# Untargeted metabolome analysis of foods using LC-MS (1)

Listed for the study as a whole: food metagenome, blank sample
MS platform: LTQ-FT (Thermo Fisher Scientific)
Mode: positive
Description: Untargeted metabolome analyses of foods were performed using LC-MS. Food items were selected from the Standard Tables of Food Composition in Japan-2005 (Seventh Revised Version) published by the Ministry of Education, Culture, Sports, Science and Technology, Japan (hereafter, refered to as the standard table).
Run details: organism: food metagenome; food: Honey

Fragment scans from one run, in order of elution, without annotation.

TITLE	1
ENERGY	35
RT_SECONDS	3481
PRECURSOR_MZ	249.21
122.8450:4
171.0609:18
172.8688:100
175.1787:7
192.9853:30
231.1296:60
//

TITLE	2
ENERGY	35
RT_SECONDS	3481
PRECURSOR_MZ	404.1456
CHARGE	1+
170.0513:12
221.1307:3
257.0670:10
273.1808:98
274.1845:3
314.1125:8
331.3609:6
337.2091:10
340.2328:5
342.1216:4
355.0952:21
358.1653:10
359.1518:9
360.2589:100
368.9345:10
369.6694:5
373.0004:9
386.1704:36
387.2342:10
//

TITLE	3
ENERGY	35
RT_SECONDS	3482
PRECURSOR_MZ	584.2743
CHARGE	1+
420.3600:54
421.3265:100
438.3811:32
439.4057:52
525.1774:3
567.3037:13
//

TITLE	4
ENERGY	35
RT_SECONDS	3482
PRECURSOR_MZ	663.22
278.7661:14
291.2040:4
363.0239:5
399.1000:4
483.0843:100
489.3501:4
490.1440:3
493.4803:6
515.5846:4
543.0054:3
590.9078:4
602.9019:4
618.9521:7
644.9380:5
645.5645:6
646.3438:4
//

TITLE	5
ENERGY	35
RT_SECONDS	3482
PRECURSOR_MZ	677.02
309.0297:67
336.0970:16
394.1457:14
396.7393:30
400.3832:45
427.2968:53
465.4992:39
500.8610:26
517.0015:26
535.5800:100
569.2952:25
589.2857:70
606.5983:31
633.5829:57
639.4419:75
640.5966:55
641.5544:65
644.4030:17
658.2414:72
659.4745:74
660.7304:25
667.7701:27
//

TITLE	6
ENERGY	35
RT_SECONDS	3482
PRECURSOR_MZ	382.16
199.2386:5
228.1329:5
232.1623:4
282.1676:7
285.1895:4
292.1563:14
318.1265:4
321.2893:4
345.9580:3
347.2233:5
364.2264:100
365.2765:7
372.8569:7
//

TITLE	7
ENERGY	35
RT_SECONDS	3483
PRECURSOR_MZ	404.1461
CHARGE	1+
170.0495:14
255.1964:7
256.2497:3
257.1743:8
273.0599:100
312.3032:4
328.0275:5
337.1786:7
341.2498:6
343.2840:5
355.2303:14
358.2550:5
360.2322:82
361.3038:3
368.4160:5
369.1891:10
386.2410:29
387.1695:10
//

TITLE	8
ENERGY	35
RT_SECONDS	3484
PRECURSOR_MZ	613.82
234.1045:6
269.0447:5
382.1110:5
384.4588:12
420.4156:84
433.2958:6
438.2505:30
450.3082:100
451.0474:13
452.5135:8
468.3674:67
475.0782:4
490.9744:4
524.3412:6
524.9971:10
537.7297:4
552.8052:6
554.2094:6
577.3911:9
582.1188:9
595.1546:15
596.4377:15
//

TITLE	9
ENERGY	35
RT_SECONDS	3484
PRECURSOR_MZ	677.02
303.1677:11
310.2720:17
374.2465:13
476.3644:16
482.4408:33
507.7043:41
525.2803:25
551.1706:11
557.1708:15
600.7651:11
607.8679:23
609.6103:19
628.1809:14
633.2154:15
638.0346:40
640.5555:28
641.2975:15
651.8943:16
655.8780:26
658.2690:100
659.4955:36
668.5688:29
//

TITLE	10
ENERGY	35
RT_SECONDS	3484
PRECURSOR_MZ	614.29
263.1016:5
420.2978:36
428.1572:6
434.2001:8
438.4744:17
450.4011:100
468.3503:64
480.1554:3
569.2141:5
582.4194:3
583.2986:5
596.3986:3
//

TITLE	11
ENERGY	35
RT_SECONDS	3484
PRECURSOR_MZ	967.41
521.4760:78
719.5522:14
861.2601:100
881.4757:44
949.3274:34
//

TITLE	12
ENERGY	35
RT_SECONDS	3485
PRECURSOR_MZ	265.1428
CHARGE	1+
181.2015:4
188.0037:7
192.2097:3
201.9621:11
204.1500:6
206.2085:8
220.1216:19
230.0716:8
238.2114:5
248.1349:100
//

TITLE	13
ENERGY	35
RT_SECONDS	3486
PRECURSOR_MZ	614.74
234.2607:3
392.3974:7
420.2939:62
438.5305:31
439.3946:14
444.3145:3
450.4176:100
451.3595:17
453.4172:3
468.3417:73
469.4996:4
489.3979:4
524.3735:4
556.5827:4
567.1058:4
570.3444:3
578.7231:8
587.3408:4
590.3906:6
596.3736:12
597.4478:11
//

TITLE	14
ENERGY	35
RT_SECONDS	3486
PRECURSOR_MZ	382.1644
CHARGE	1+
199.0735:4
217.1221:7
228.1259:19
256.0509:3
268.1712:3
273.0140:4
276.9227:5
278.8060:5
287.2519:3
300.7887:5
321.9797:9
324.4030:4
336.3164:5
346.2574:7
347.1620:4
354.2065:3
363.2970:20
364.2816:100
365.2460:3
372.7879:4
//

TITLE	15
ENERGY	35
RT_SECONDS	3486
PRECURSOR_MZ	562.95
177.0549:20
216.0505:14
323.0919:13
337.2618:10
357.1862:40
401.3644:28
412.2353:28
418.7296:13
466.0673:32
472.1367:22
481.2878:11
489.1269:38
491.1914:18
502.0102:27
508.6068:17
518.5506:20
519.5599:10
526.3735:34
527.3449:10
544.4438:100
545.4890:65
553.7184:26
//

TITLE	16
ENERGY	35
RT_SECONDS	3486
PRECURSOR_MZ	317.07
302.0831:100
//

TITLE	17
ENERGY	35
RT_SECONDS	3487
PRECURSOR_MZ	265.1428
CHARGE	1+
164.0499:3
178.0321:6
202.0292:15
204.1821:11
205.1130:4
206.1427:16
212.2573:3
220.1282:27
230.2038:16
238.2317:3
248.0327:100
248.9397:4
256.9873:8
//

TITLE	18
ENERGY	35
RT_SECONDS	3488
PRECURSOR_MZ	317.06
302.0992:100
303.1624:4
//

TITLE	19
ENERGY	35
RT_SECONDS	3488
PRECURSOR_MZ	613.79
204.1656:12
300.2090:6
301.1361:3
384.1556:12
420.4525:63
433.4897:3
438.3401:47
440.3627:7
450.4201:97
451.5501:6
468.3647:100
479.4266:4
483.7936:7
497.0374:3
531.5955:7
594.6096:6
595.4901:22
//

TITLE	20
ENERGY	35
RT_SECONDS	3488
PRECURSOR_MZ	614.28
275.1584:3
393.3997:5
420.4117:37
438.3338:15
442.9029:7
450.4479:100
468.3451:57
501.8058:5
524.1553:4
577.5098:4
595.0383:3
596.4537:13
//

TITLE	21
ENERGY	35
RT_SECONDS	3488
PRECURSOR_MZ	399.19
185.0554:51
211.2110:35
251.2796:29
299.0199:33
338.0771:100
352.8581:69
358.2130:28
381.3493:67
381.9721:47
//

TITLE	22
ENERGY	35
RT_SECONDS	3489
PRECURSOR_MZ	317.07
302.1111:100
303.0828:4
//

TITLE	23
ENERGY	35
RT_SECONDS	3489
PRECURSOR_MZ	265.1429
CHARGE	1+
166.1235:5
176.2045:4
181.1341:5
188.0587:5
204.1674:7
206.1111:20
220.0370:15
222.1769:5
224.2197:7
225.1387:4
230.2201:23
238.0694:12
239.0116:3
248.1028:100
249.1560:7
//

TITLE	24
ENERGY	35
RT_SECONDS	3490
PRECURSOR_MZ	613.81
420.4027:50
433.3200:5
438.3832:31
450.3987:100
468.3798:46
554.6082:4
577.7429:8
580.2429:3
593.4663:4
595.2912:3
596.5478:6
//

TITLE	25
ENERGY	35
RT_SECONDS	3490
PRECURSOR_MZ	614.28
420.3891:44
438.4055:19
450.2992:100
468.3634:52
595.9788:11
596.7620:5
//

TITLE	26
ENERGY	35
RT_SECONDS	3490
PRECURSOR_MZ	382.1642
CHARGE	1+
201.9463:18
203.1033:6
217.1185:16
225.9655:7
228.0144:27
229.2847:4
235.2016:3
244.1005:5
284.0317:9
339.0405:3
345.1754:6
346.1974:9
354.1938:6
363.3473:51
364.1595:100
365.0528:6
//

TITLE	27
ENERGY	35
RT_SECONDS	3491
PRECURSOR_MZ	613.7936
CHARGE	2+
420.3822:36
421.5281:3
438.3661:20
450.3292:100
451.2637:4
468.2465:41
570.3196:7
595.4100:7
596.2516:4
//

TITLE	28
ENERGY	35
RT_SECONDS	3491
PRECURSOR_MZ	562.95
208.8190:9
228.2083:11
229.0757:16
341.1810:8
359.3597:10
382.1287:10
411.2263:14
421.2455:20
428.2253:20
430.0594:9
471.9677:10
475.1641:12
491.1249:8
517.5206:8
526.4063:19
527.3953:10
530.6317:8
534.3085:10
544.2352:100
545.4369:88
547.0827:14
553.7999:20
//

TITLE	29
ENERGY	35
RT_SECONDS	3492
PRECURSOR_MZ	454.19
392.3742:4
418.3039:8
436.2253:100
//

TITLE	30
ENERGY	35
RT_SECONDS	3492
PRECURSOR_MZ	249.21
114.9349:22
116.8516:8
132.9973:7
172.9579:100
174.8913:8
193.0184:5
213.1358:4
221.1654:4
231.1354:34
//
